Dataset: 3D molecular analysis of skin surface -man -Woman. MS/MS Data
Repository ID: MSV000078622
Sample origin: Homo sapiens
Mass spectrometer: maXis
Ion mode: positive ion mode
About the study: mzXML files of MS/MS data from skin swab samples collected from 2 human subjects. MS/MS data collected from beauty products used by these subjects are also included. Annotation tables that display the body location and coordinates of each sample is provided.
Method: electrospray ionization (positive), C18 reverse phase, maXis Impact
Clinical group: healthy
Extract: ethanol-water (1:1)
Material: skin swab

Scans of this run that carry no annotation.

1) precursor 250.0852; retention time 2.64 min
Mass	125.1008	149.0978	184.0591	190.0745	193.0620	207.1367	231.1293	235.0641	235.1373	250.0814
Abund	51	53	54	55	69	71	53	58	59	100

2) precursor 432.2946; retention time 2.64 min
Mass	115.0390	133.0855	177.1140	183.0965	213.0561	227.0418	243.1449	415.2554	415.3279	416.2360
Abund	43	57	40	48	45	45	45	100	43	70

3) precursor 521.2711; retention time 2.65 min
Mass	114.0635	115.0369	211.0622	213.1142	245.0416	252.0096	267.1519	352.1322	380.1906	447.8954
Abund	74	66	73	77	70	69	100	69	79	81

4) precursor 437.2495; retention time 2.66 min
Mass	171.9295	172.0887	281.1320	291.2148	299.0853	304.0446	329.0883	367.1113	381.0331	420.2182
Abund	98	79	88	90	96	79	100	77	83	87

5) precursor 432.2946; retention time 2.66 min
Mass	127.0425	158.0844	223.1452	309.1030	337.0972	341.7243	384.9824	415.2566	416.2790	430.2191
Abund	29	29	36	35	35	31	30	100	32	32

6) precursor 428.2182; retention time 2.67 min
Mass	104.1049	110.0671	167.0689	184.0749	185.1569	196.0555	268.1189	387.7167	415.2435	425.2183
Abund	68	62	63	76	76	63	70	68	100	64

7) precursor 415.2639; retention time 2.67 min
Mass	145.0695	149.0905	177.1113	213.1693	216.1259	237.0484	250.0797	274.0990	302.1529	303.1015
Abund	44	49	100	58	61	56	49	57	55	51

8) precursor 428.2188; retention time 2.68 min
Mass	97.1062	125.0028	184.0781	221.0897	241.1318	300.1910	303.0910	353.1642	379.8606	396.1599
Abund	83	78	97	88	83	100	77	83	80	96

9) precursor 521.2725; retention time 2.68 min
Mass	150.1006	193.1626	195.0119	211.0967	211.1170	219.0997	233.0787	308.0798	518.2275	519.1414
Abund	98	95	72	74	75	100	75	77	75	91

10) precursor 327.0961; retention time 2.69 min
Mass	107.0460	119.0499	142.9131	176.0401	181.0475	189.0578	190.0552	209.1092	217.0494	325.1624
Abund	62	63	60	59	60	57	58	62	83	100

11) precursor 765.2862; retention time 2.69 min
Mass	297.0717	310.1197	335.4111	406.1166	426.0722	445.1070	540.1887	541.2341	609.1976	631.2775
Abund	77	89	87	79	94	79	75	83	83	100

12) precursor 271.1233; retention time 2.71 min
Mass	139.8698	161.9586	167.0740	177.9279	211.0648	230.0773	237.1113	251.1381	255.1722	269.1344
Abund	95	95	88	79	78	76	88	100	76	84

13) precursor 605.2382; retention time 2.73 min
Mass	253.1230	272.1455	326.9943	327.0482	368.1112	444.2051	454.9357	505.1549	602.2199	603.2222
Abund	100	78	75	85	85	88	90	81	90	93

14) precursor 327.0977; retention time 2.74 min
Mass	112.9588	123.0437	147.0448	154.0568	175.0413	177.0532	184.1240	265.1378	267.1065	325.1729
Abund	44	78	95	41	100	50	54	52	42	43

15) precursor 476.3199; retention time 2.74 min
Mass	121.1043	145.0696	211.0882	263.0724	358.2165	401.1590	415.2519	437.1239	459.2802	461.2763
Abund	29	32	26	28	26	25	28	30	100	24

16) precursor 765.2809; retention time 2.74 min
Mass	217.0896	249.1151	317.0272	496.0047	595.1528	614.5788	632.1833	638.6750	722.2010	737.2161
Abund	100	85	85	92	81	81	94	85	87	81

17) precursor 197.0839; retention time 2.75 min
Mass	139.9877	155.9672	157.9994	177.0081	179.0767	181.0502	195.0898
Abund	91	72	75	100	62	98	55

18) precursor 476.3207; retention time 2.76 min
Mass	109.1004	131.1032	225.0899	279.1263	302.0803	447.1249	449.1936	450.2360	459.2765	460.2746
Abund	28	33	25	29	26	50	32	32	100	33

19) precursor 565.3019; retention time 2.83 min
Mass	145.0672	168.0299	283.1579	356.0652	368.2028	389.1014	395.2694	478.6646	531.8489	563.1336
Abund	40	45	51	47	43	42	42	42	48	100

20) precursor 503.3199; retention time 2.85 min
Mass	104.9154	133.0850	177.1130	221.1303	252.9553	279.0905	283.1567	324.0573	327.2104	355.0522
Abund	85	61	100	71	62	63	66	59	89	63

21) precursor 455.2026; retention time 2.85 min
Mass	112.9885	155.0738	181.0531	227.0862	239.0886	247.0616	324.1039	326.0954	383.0874	387.1100
Abund	26	23	38	36	100	23	25	27	26	38

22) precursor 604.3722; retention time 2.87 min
Mass	151.0410	358.9893	468.2806	473.4759	478.1291	581.9772	587.3221	588.3206	589.3222	593.1885
Abund	31	31	33	36	32	36	100	52	35	32

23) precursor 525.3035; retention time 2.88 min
Mass	133.0290	137.0646	177.1274	186.0736	219.0984	281.1368	328.0642	393.1675	403.8744	523.1966
Abund	61	60	63	68	100	61	67	63	67	65

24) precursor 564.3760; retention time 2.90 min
Mass	95.0503	110.9752	177.1116	213.1260	321.1334	352.0959	382.0364	459.0927	502.5687	547.3257
Abund	48	49	52	64	68	56	50	51	59	100

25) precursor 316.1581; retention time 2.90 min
Mass	151.0630	156.0889	183.1371	241.1415	272.8290	279.1320	285.1488	297.0962	297.1399	314.2239
Abund	91	81	84	83	97	81	86	84	83	100

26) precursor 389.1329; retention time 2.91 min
Mass	122.0348	215.9126	229.0978	251.0724	295.1872	305.0835	316.1351	324.0502	374.1577	389.1286
Abund	48	58	51	49	66	61	60	56	53	100

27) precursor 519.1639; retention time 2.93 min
Mass	211.1259	222.0735	265.1392	267.1554	277.0628	280.2387	393.2188	474.1343	501.2667	517.1279
Abund	79	88	88	77	86	77	81	100	82	86

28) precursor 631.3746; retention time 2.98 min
Mass	181.0475	200.0859	243.2721	288.1663	343.1053	349.1824	375.0817	414.0440	557.6969	587.3323
Abund	76	62	76	66	63	90	62	100	70	79

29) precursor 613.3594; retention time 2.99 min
Mass	132.1099	167.0689	225.0697	233.1455	258.0287	293.1265	309.1111	353.1268	610.3868	611.2253
Abund	66	67	63	66	70	70	83	71	100	73

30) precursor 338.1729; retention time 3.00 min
Mass	264.1514	274.1352	293.0828	295.8895	297.0992	317.6828	320.0638	327.1642	332.8137	336.1185
Abund	92	76	100	79	78	81	87	79	76	76

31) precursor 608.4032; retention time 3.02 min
Mass	203.0385	269.1300	281.1387	303.1292	307.0956	337.1520	386.1939	397.2382	591.3535	605.2260
Abund	31	17	16	17	19	16	20	16	100	18

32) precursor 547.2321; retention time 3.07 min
Mass	203.0811	250.1081	271.1581	307.1619	457.6989	459.7449	535.0802	544.2135	545.1606	545.2096
Abund	43	57	48	47	48	49	41	100	68	47

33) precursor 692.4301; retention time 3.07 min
Mass	111.0468	178.0369	239.0566	369.0930	396.2197	431.1898	517.1818	601.6030	619.2003	675.3812
Abund	54	54	54	53	46	47	67	48	49	100

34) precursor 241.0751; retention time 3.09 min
Mass	113.0624	129.8529	160.0572	170.9784	177.1113	205.1256	219.0762	224.1095	230.1137	239.0861
Abund	82	95	80	100	77	84	95	80	86	77

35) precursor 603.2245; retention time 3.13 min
Mass	197.0833	306.0987	310.0845	519.1702	519.6691	522.3036	572.1850	600.1989	600.6959	601.4951
Abund	100	59	57	76	58	58	76	64	60	68

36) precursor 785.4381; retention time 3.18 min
Mass	97.0787	199.1861	209.0815	225.0251	267.1194	286.0721	294.1190	336.0749	549.1666	575.5419
Abund	98	100	88	95	91	91	93	88	93	88

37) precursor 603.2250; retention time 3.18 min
Mass	137.0645	166.0596	190.2419	303.1050	305.1447	339.1836	415.1834	503.6752	520.2004	600.7247
Abund	100	97	92	88	95	93	83	100	90	97

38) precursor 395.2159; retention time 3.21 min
Mass	110.9793	153.0332	181.0851	206.0871	207.0367	211.0916	300.0155	317.2505	393.1512	393.1899
Abund	45	48	39	48	39	100	43	45	51	92

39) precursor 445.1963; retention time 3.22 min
Mass	122.0809	132.0986	145.0672	177.0585	225.0879	255.1598	341.1566	353.1458	382.2190	437.2370
Abund	83	79	83	83	100	78	79	83	78	98

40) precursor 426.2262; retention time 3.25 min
Mass	114.0548	315.2044	350.1708	361.2205	375.0889	395.7139	415.2191	415.7178	423.2115	424.2976
Abund	55	59	59	53	64	55	100	66	53	52

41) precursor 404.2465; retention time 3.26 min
Mass	125.0628	133.0901	233.0755	285.1569	298.1117	394.2091	395.2238	395.7221	396.2348	396.7302
Abund	37	41	38	41	40	42	100	53	38	44

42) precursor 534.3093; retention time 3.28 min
Mass	159.9213	162.1006	191.0717	274.1319	289.1840	337.7625	379.2132	393.2183	505.1053	512.2827
Abund	84	87	100	82	87	90	82	100	90	87

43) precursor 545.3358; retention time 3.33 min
Mass	177.1142	181.0486	228.1318	343.1019	344.1143	403.2227	484.2808	501.3183	527.1719	542.3143
Abund	73	100	51	83	93	51	46	53	71	46

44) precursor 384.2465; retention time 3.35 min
Mass	125.0942	191.0719	268.0846	275.3033	283.0811	303.1850	348.1783	351.2636	373.1843	382.1875
Abund	67	68	74	82	65	71	71	100	68	77

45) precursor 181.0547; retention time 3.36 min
Mass	97.9691	100.9321	109.0215	110.1340	124.0480	139.0733	140.0466	140.9761	141.9572	166.9534
Abund	33	56	43	46	100	43	42	46	39	40

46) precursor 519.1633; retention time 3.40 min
Mass	153.0603	237.0605	252.0789	253.0910	281.0785	337.1006	392.0943	392.1849	498.4983	511.5530
Abund	100	88	90	98	95	91	100	100	91	98

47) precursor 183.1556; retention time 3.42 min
Mass	74.9281	97.9730	111.9436	123.0811	154.0641	155.1059	156.1370	157.1499	158.1194	181.0418
Abund	14	22	20	14	4	17	100	20	6	16

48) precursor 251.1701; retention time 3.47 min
Mass	122.1027	149.0977	160.0799	193.1211	200.0746	205.0255	220.0906	226.1938	233.1118	249.1521
Abund	63	81	77	63	54	60	59	59	60	100

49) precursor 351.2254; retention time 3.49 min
Mass	110.9247	159.0867	185.1080	197.0489	251.1003	279.1532	292.1628	293.1303	320.8404	349.1951
Abund	68	59	73	59	60	64	59	100	71	83

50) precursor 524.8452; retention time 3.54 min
Mass	188.1066	210.1175	221.1496	225.0756	254.1400	478.1404	503.2682	504.6577	516.3187	523.2512
Abund	73	64	72	63	98	65	73	67	74	100

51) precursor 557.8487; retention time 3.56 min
Mass	91.9444	146.0901	231.0687	273.0095	289.1096	544.3037	549.8076	550.3251	551.8141	555.8485
Abund	47	52	47	48	50	43	100	46	53	80

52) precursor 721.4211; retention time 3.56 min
Mass	184.0996	199.0653	349.1837	437.2296	569.3232	677.8596	718.3817	718.9107	719.4185	719.9174
Abund	35	33	43	40	43	33	42	64	72	100

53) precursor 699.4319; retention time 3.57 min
Mass	117.0994	125.0941	151.0359	202.2339	219.1116	343.1028	345.1058	360.1626	677.3881	692.0109
Abund	63	69	100	64	86	96	65	64	69	69

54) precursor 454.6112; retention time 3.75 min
Mass	155.0990	177.1118	199.1209	221.1370	232.1295	243.1500	254.1390	265.1670	452.2656	452.9492
Abund	70	69	67	98	100	80	63	65	79	67

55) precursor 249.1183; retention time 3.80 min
Mass	107.0498	118.9562	131.0526	138.9601	159.0008	174.1463	188.0707	193.1011	227.0859	231.0437
Abund	79	70	60	65	75	63	86	96	100	74

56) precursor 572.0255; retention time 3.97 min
Mass	177.1098	188.1035	221.1395	232.1310	320.1698	389.8934	493.1526	511.2636	570.3292	570.3496
Abund	61	64	91	62	58	57	57	63	81	100

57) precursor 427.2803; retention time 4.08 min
Mass	151.0793	194.0619	283.1467	311.1779	319.1199	324.1430	345.0864	369.1489	388.2206	407.1694
Abund	91	95	78	79	88	90	86	83	100	83

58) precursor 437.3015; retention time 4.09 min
Mass	145.0666	171.1079	249.0915	331.1735	418.2036	425.1100	435.1987	435.2326	435.2698	435.3354
Abund	47	46	51	47	58	51	89	100	100	53

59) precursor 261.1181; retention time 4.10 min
Mass	99.0827	117.9986	154.9392	160.8329	173.0003	174.9954	217.0035	238.0258	246.0664	249.0505
Abund	61	71	59	59	58	78	90	100	83	75

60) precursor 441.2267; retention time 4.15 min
Mass	133.0652	135.0792	152.9861	167.0710	191.7898	206.0892	420.1109	423.1840	439.2568	439.2697
Abund	75	78	77	75	87	100	89	81	92	81
